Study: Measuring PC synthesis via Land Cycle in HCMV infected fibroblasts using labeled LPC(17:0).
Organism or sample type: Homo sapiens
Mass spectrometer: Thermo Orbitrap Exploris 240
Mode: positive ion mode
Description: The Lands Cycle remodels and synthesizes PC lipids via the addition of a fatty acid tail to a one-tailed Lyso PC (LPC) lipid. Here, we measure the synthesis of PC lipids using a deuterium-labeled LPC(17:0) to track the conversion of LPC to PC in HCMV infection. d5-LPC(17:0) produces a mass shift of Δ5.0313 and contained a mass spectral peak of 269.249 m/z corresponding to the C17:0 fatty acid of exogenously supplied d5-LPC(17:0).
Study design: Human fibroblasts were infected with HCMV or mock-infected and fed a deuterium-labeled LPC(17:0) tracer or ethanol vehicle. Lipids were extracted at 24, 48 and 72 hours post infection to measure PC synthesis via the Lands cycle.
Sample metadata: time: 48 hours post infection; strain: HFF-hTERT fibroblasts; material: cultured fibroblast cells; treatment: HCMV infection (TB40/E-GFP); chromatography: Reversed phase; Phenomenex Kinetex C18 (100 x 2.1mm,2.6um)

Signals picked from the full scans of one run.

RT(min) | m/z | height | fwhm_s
27.48 | 425.362 | 8.0e4 | 26
27.48 | 261.148 | 7.0e4 | 12
27.50 | 279.159 | 5.3e5 | 14
27.50 | 441.225 | 3.6e5 | 86
27.51 | 371.316 | 2.6e5 | 12
27.53 | 312.326 | 2.4e5 | 12
27.53 | 400.181 | 1.3e5 | 57
27.53 | 568.363 | 7.5e4 | 55
27.53 | 480.396 | 5.6e4 | 12
27.54 | 404.207 | 1.3e5 | 85
27.54 | 321.315 | 1.1e5 | 8
27.54 | 382.171 | 5.6e4 | 74
27.54 | 386.272 | 5.0e4 | 7
27.55 | 934.638 | 1.4e5 | 4
27.55 | 439.462 | 1.3e5 | 7
27.55 | 614.535 | 1.0e5 | 44
27.55 | 850.250 | 8.8e4 | 4
27.55 | 363.157 | 8.5e4 | 86
27.55 | 590.433 | 6.4e4 | 8
27.55 | 774.600 | 5.3e4 | 58
27.57 | 360.324 | 2.6e5 | 8
27.58 | 489.313 | 2.9e5 | 8
27.58 | 546.488 | 8.0e4 | 9
27.62 | 535.397 | 6.9e4 | 38
27.66 | 530.441 | 1.3e5 | 34
27.68 | 506.420 | 5.5e4 | 11
27.69 | 366.373 | 3.2e5 | 9
27.70 | 520.436 | 2.7e5 | 12
27.73 | 419.316 | 4.2e5 | 14
27.73 | 441.298 | 2.4e5 | 12
27.73 | 338.284 | 5.1e4 | 12
27.75 | 586.504 | 3.0e5 | 12
27.75 | 341.269 | 1.1e5 | 10
27.75 | 572.488 | 5.2e4 | 11
27.76 | 507.366 | 2.5e5 | 10
27.76 | 369.300 | 1.8e5 | 14
27.77 | 502.410 | 5.2e5 | 11
